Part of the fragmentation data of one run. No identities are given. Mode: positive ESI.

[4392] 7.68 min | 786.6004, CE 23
strong (>30%): 184.073
medium (5-30%): 786.600

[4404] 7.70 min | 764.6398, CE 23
strong (>30%): 764.639
weak (<5%): 102.128 184.073 185.077 186.078 387.289 482.384 500.394

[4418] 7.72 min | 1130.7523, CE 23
strong (>30%): 1130.753
weak (<5%): 968.701

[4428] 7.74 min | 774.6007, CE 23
strong (>30%): 184.073
medium (5-30%): 774.600

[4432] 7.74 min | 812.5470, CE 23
strong (>30%): 184.073

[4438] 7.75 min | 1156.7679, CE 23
strong (>30%): 1156.768
weak (<5%): 994.719

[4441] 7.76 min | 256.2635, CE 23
strong (>30%): 256.263

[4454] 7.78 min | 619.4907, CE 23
strong (>30%): 619.490

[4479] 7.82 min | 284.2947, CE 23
strong (>30%): 284.295

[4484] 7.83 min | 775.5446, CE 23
strong (>30%): 184.073
medium (5-30%): 185.077 385.274 732.502 775.535

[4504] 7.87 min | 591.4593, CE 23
strong (>30%): 591.459

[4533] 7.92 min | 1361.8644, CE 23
strong (>30%): 1361.864

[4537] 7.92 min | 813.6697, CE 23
strong (>30%): 184.073
medium (5-30%): 185.077

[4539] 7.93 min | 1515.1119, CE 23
strong (>30%): 605.550 629.550 769.554
medium (5-30%): 164.008 184.073 341.305 606.553 630.553 726.511 768.551 770.557 788.616
weak (<5%): 628.537 725.507

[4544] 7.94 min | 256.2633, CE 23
strong (>30%): 256.263
weak (<5%): 256.184

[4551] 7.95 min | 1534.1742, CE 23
strong (>30%): 184.073 788.616 789.619
medium (5-30%): 185.077 768.550 790.533 810.599
weak (<5%): 605.551 790.621 791.535 811.599

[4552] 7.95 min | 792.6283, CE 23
strong (>30%): 184.073 185.077 186.078 651.532 749.509
medium (5-30%): 164.008 187.081 607.557 629.550 733.514 792.630
weak (<5%): 120.966 652.534 750.511

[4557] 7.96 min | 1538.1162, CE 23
strong (>30%): 768.551 792.550
medium (5-30%): 605.549 606.555 725.509 749.511 769.554 788.616 789.617 790.534 790.625 791.537 793.553 810.599

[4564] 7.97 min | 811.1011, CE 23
strong (>30%): 184.073 751.524
medium (5-30%): 86.096 146.982 627.532 628.535 752.527
weak (<5%): 605.551

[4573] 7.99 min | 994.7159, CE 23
strong (>30%): 994.716

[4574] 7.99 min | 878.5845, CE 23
strong (>30%): 810.598
medium (5-30%): 627.532 751.524 811.601

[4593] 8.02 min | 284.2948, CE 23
strong (>30%): 284.294

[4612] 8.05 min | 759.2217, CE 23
strong (>30%): 184.073
medium (5-30%): 299.062
weak (<5%): 185.077 300.063 355.070 429.089 430.090 504.109

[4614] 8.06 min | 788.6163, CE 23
strong (>30%): 184.073
medium (5-30%): 788.616

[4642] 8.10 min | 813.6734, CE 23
strong (>30%): 184.073
medium (5-30%): 185.077
weak (<5%): 207.998

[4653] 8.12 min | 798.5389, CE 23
strong (>30%): 184.073 657.580 798.539
weak (<5%): 185.077

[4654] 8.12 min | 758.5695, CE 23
strong (>30%): 184.073
medium (5-30%): 281.051 299.062 355.070 359.029 415.037 429.089 503.108 758.565
weak (<5%): 149.045 221.084 239.095 300.062 504.109

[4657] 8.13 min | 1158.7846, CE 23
strong (>30%): 1158.784

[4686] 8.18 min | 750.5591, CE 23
strong (>30%): 88.112
medium (5-30%): 184.073 607.391 663.453 750.565
weak (<5%): 551.327 626.582

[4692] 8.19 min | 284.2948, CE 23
strong (>30%): 284.295

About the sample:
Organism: Homo sapiens
Instrument: Thermo Orbitrap Exploris 240
Strain: HFF-hTERT fibroblasts
Treatment: HCMV infection (TB40/E-GFP)
Time: 48 hours post infection
Material: cultured fibroblast cells
Sample: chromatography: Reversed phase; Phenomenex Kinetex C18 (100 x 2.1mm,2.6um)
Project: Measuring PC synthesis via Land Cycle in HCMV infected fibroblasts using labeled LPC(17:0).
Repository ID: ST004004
